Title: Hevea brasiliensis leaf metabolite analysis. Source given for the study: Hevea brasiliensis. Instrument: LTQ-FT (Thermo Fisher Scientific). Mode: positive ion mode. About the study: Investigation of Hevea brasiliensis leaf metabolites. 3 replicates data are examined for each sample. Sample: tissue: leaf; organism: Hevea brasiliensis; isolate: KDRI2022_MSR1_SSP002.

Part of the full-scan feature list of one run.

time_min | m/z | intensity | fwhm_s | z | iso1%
14.44 | 376.029 | 2.5e4 | 81 | - | -
14.44 | 469.354 | 1.1e4 | 13 | - | -
14.44 | 304.641 | 1.1e4 | 19 | - | -
14.44 | 266.233 | 4.8e3 | 21 | - | -
14.44 | 311.001 | 4.8e3 | 43 | - | -
14.44 | 512.161 | 4.8e3 | 10 | - | -
14.44 | 405.208 | 4.8e3 | 36 | - | -
14.44 | 612.209 | 4.5e3 | 13 | - | -
14.44 | 391.284 | 3.9e3 | 30 | - | -
14.47 | 311.995 | 1.3e4 | 25 | - | -
14.47 | 843.439 | 3.8e3 | 7 | - | -
14.49 | 843.456 | 7.9e3 | 23 | 1 | 60
14.49 | 304.634 | 6.1e3 | 21 | - | -
14.49 | 538.120 | 4.6e3 | 15 | - | -
14.52 | 1118.723 | 1.8e4 | 109 | - | -
14.52 | 240.144 | 1.5e4 | 8 | - | -
14.52 | 262.605 | 1.4e4 | 6 | - | -
14.52 | 313.087 | 1.3e4 | 6 | - | -
14.52 | 631.263 | 1.2e4 | 13 | - | -
14.52 | 348.097 | 1.1e4 | 10 | - | -
14.52 | 353.138 | 1.1e4 | 6 | - | -
14.52 | 491.336 | 9.3e3 | 21 | - | -
14.52 | 464.187 | 6.9e3 | 6 | - | -
14.52 | 538.108 | 6.1e3 | 11 | - | -
14.52 | 427.180 | 5.4e3 | 8 | - | -
14.52 | 286.124 | 5.4e3 | 13 | - | -
14.52 | 262.600 | 4.6e3 | 11 | - | -
14.52 | 570.827 | 4.5e3 | 10 | - | -
14.52 | 513.203 | 4.2e3 | 13 | - | -
14.52 | 245.098 | 3.9e3 | 15 | - | -
14.55 | 353.144 | 1.2e4 | 8 | - | -
14.55 | 307.070 | 9.7e3 | 8 | - | -
14.55 | 311.995 | 9.2e3 | 8 | - | -
14.55 | 286.121 | 8.9e3 | 8 | - | -
14.55 | 467.195 | 6.4e3 | 6 | - | -
14.55 | 469.353 | 6.2e3 | 6 | - | -
14.55 | 432.143 | 6.0e3 | 8 | - | -
14.55 | 432.135 | 5.5e3 | 13 | - | -
14.58 | 653.197 | 2.3e4 | 11 | 1 | 26
14.58 | 477.162 | 1.3e4 | 7 | - | -
14.58 | 464.196 | 5.0e3 | 8 | - | -
14.58 | 479.273 | 4.5e3 | 10 | - | -
14.58 | 591.217 | 4.2e3 | 8 | - | -
14.58 | 289.126 | 3.7e3 | 8 | - | -
14.60 | 304.099 | 2.3e4 | 12 | 2 | 21
14.60 | 588.217 | 2.1e4 | 8 | 2 | 45
14.60 | 365.162 | 1.6e4 | 6 | - | -
14.60 | 650.226 | 9.1e3 | 7 | - | -
14.60 | 329.122 | 5.1e3 | 6 | - | -
14.60 | 653.168 | 3.7e3 | 10 | - | -
14.63 | 715.208 | 1.0e4 | 10 | - | -
14.63 | 977.391 | 6.6e3 | 15 | - | -
14.63 | 539.672 | 5.7e3 | 10 | - | -
14.63 | 304.097 | 5.1e3 | 8 | - | -
14.63 | 304.093 | 4.5e3 | 10 | - | -
14.66 | 431.086 | 2.6e4 | 9 | - | -
14.66 | 369.112 | 2.6e4 | 13 | 1 | 22
14.66 | 366.107 | 2.2e4 | 5 | - | -
14.66 | 437.103 | 1.5e4 | 9 | - | -
14.66 | 693.261 | 1.5e4 | 10 | 1 | 37
14.66 | 777.213 | 1.3e4 | 7 | 1 | 60
14.66 | 715.231 | 1.3e4 | 10 | - | -
14.66 | 491.336 | 1.0e4 | 12 | 1 | 36
14.66 | 364.165 | 9.7e3 | 13 | - | -
14.66 | 710.254 | 5.1e3 | 7 | - | -
14.66 | 431.082 | 3.9e3 | 17 | - | -
14.69 | 469.353 | 1.3e4 | 12 | 1 | 37
14.69 | 304.641 | 8.6e3 | 9 | - | -
14.69 | 499.074 | 7.2e3 | 13 | - | -
14.69 | 570.325 | 4.3e3 | 15 | - | -
14.72 | 271.188 | 1.1e4 | 12 | - | -
14.72 | 553.262 | 1.1e4 | 10 | - | -
14.72 | 311.995 | 1.0e4 | 18 | - | -
14.72 | 1120.730 | 4.7e3 | 12 | - | -
14.72 | 822.409 | 4.1e3 | 19 | - | -
14.72 | 266.233 | 3.7e3 | 12 | - | -
14.75 | 379.039 | 1.5e4 | 19 | 1 | 18
14.75 | 304.634 | 6.7e3 | 33 | - | -
14.75 | 540.143 | 5.0e3 | 11 | - | -
14.75 | 1126.688 | 3.8e3 | 24 | - | -
14.77 | 540.947 | 6.2e3 | 30 | - | -
14.80 | 309.998 | 2.5e4 | 12 | - | -
14.80 | 332.065 | 1.4e4 | 20 | - | -
14.83 | 287.600 | 1.6e4 | 21 | - | -
14.83 | 338.082 | 1.4e4 | 12 | - | -
14.83 | 647.159 | 9.6e3 | 21 | - | -
14.83 | 579.162 | 8.7e3 | 23 | - | -
14.83 | 515.190 | 5.1e3 | 18 | - | -
14.83 | 585.166 | 4.6e3 | 21 | - | -
14.83 | 878.351 | 4.2e3 | 8 | - | -
14.83 | 287.594 | 3.9e3 | 13 | - | -
14.83 | 205.073 | 3.8e3 | 23 | - | -
14.86 | 390.629 | 2.5e4 | 16 | 2 | 28
14.86 | 563.194 | 1.2e4 | 16 | - | -
14.86 | 878.370 | 1.2e4 | 18 | - | -
14.86 | 786.290 | 1.1e4 | 10 | - | -
14.86 | 826.277 | 9.5e3 | 16 | - | -
14.86 | 318.871 | 8.7e3 | 10 | - | -
14.86 | 512.255 | 8.6e3 | 13 | - | -
14.86 | 380.654 | 7.7e3 | 13 | - | -
